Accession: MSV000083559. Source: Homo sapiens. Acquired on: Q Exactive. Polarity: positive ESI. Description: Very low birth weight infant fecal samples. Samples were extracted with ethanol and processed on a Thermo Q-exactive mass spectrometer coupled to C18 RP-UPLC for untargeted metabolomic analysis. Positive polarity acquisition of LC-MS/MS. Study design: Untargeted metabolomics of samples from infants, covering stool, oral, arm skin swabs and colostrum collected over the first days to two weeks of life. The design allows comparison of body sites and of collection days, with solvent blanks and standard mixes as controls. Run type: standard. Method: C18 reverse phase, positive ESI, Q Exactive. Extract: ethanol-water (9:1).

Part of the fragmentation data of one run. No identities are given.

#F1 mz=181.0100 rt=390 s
116.972:999,139.988:900,140.996:163,98.961:91,164.082:70,140.082:64,138.102:63,117.981:51,125.972:47,141.066:44,57.935:41,139.098:36

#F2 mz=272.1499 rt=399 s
272.150:999,230.140:473,232.070:323,231.123:211,162.998:180,135.003:115,184.888:71,148.087:70,90.977:62,149.071:60,124.087:58,231.143:49,232.127:27,64.978:26,213.113:22,104.008:18,190.058:15

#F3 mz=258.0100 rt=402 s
87.977:999,104.008:729,190.020:236,147.014:178,105.004:154,80.948:99,90.977:96,148.010:66

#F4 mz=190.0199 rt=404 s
104.008:999,87.977:708,105.004:264,107.060:156,125.071:141,148.087:124,172.087:98,121.973:84,62.982:63,173.082:60,149.082:51,84.045:49,149.070:48,73.029:47,120.965:37,123.973:36,150.102:31

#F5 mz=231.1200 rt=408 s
231.124:999,162.998:520,149.071:314,104.008:310,87.977:298,150.066:289,90.977:288,190.097:270,148.087:191,189.113:166,165.962:131,83.061:127,107.060:113,121.973:113,105.003:70,167.962:68,118.949:55,149.082:49,184.888:44,190.058:43,123.972:42,119.957:42,120.949:26,144.989:23,124.087:22,120.965:22,164.001:21,172.087:20,213.113:19,135.003:19,148.993:18,147.014:16

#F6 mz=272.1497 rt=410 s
272.150:999,230.140:487,232.069:258,231.124:211,162.998:126,135.003:120,124.087:74,231.144:65,149.071:58,148.087:49,64.978:26,232.129:23,184.889:22,213.113:21,90.977:16,104.008:15

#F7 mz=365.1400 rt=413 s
365.136:999,90.977:597,158.964:168,64.978:61,159.968:61,73.029:60,87.977:38,91.980:37,106.079:37,107.966:37,184.891:35,195.780:32,92.982:32,230.987:32,227.955:31,155.951:29,170.031:29,196.941:28,64.957:28,52.007:25,56.913:24

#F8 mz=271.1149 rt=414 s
271.115:999,230.140:734,231.124:375,135.003:333,162.998:278,90.977:85,149.071:83,124.087:67,184.888:65,148.087:63,225.111:52,189.113:27,133.982:25,230.091:24

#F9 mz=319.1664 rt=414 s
319.166:999,82.945:337,184.889:255,90.977:96,80.948:90,64.978:48,87.977:35,305.719:20,103.142:19

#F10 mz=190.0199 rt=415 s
104.008:999,87.977:667,105.004:237,107.060:150,148.087:143,125.071:139,172.087:101,149.082:79,84.044:73,121.973:69,62.982:69,149.070:69,173.081:57,120.965:43,108.904:40,149.107:39,73.029:35,147.014:33,150.103:32

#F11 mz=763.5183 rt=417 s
101.071:999,59.061:331,60.045:100,102.074:34

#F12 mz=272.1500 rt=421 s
272.150:999,230.140:444,231.124:219,232.069:159,162.998:129,135.003:121,149.071:65,231.144:63,148.087:54,124.087:53,90.977:23,225.109:22,184.889:18,64.978:17,254.141:13

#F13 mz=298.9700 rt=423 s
162.998:999,90.977:395,184.889:191,87.977:166,89.060:107,104.009:104,190.020:88,230.985:58,164.001:53,133.086:39

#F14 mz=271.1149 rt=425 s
271.115:999,230.140:831,231.124:394,135.003:392,162.998:236,124.087:111,90.977:95,184.889:88,148.087:71,149.071:61,225.109:34,64.978:29,230.089:28

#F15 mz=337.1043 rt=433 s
337.104:999,90.977:364,158.964:209,226.952:169,184.889:44,132.987:20,172.087:19,64.978:15,330.307:11

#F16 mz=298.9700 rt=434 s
162.998:999,90.977:387,184.889:208,87.977:154,104.008:106,89.060:100,230.986:80,190.020:58,164.001:53,133.086:50,283.175:47,147.015:39,95.010:37,185.890:34

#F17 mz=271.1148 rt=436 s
271.115:999,230.140:877,231.124:423,135.003:401,162.998:289,148.087:77,184.889:77,90.977:76,124.087:69,149.071:56,225.109:37,133.982:30

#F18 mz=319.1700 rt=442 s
319.166:999,184.889:260,82.945:153,90.977:63,80.948:41,64.978:34,252.876:30,87.977:19,312.132:18,298.898:18,96.108:17,71.004:16

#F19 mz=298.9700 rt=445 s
162.998:999,90.977:365,184.889:191,87.977:173,104.008:122,190.020:93,89.060:86,230.985:81,164.001:50,283.176:46,135.003:37,133.086:37

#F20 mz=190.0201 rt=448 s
104.008:999,87.977:717,105.004:299,107.060:172,148.087:150,125.071:143,172.087:110,149.082:71,84.045:67,149.070:63,62.982:62,108.904:53,173.081:47,149.931:46,149.107:44,121.974:44,106.905:40,150.103:37,150.066:36,108.056:32,73.029:31,147.092:31

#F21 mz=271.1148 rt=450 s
271.115:999,230.140:755,135.003:424,231.124:420,162.998:258,90.977:103,149.071:76,184.889:76,148.087:70,124.087:58,230.163:27,225.110:23

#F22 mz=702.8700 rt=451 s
226.952:999,158.964:619,90.977:535,362.927:123,59.050:117,294.938:34,87.044:32,227.955:31

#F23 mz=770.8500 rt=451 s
226.952:999,158.964:577,90.977:407,362.927:153,552.223:38,755.860:36,651.646:36,725.853:35,490.011:35,159.929:33

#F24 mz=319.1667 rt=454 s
319.166:999,184.889:175,82.945:143,182.895:30,80.948:30,64.978:27,90.977:26,252.877:19,201.980:18,202.004:16,122.954:15,130.937:14

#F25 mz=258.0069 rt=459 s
87.977:999,104.008:702,190.020:233,147.014:168,105.004:143,80.948:120,90.977:103,148.009:85,155.965:48

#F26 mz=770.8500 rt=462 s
226.952:999,158.964:520,90.977:437,362.927:171,430.914:61,294.938:41,227.955:32

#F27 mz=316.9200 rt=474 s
149.060:999,150.063:865,248.901:561,252.895:520,270.905:480,84.960:315,266.910:251,196.905:232,105.034:167,294.883:165,293.896:163,106.037:160,248.878:140,276.872:97,226.917:93,220.905:91,253.880:80,214.918:78,235.893:76,276.899:67,208.884:67,258.863:63,250.901:61,208.906:59,287.884:53,151.066:53,230.891:51,226.895:48,275.891:46,249.906:45,244.071:44,185.787:44,121.906:44,221.914:43,282.968:42,220.885:41

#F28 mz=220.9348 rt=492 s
90.977:999,119.049:245,178.122:216,58.066:179,174.985:60,157.974:57,135.044:35,163.039:34,87.044:32,91.054:31
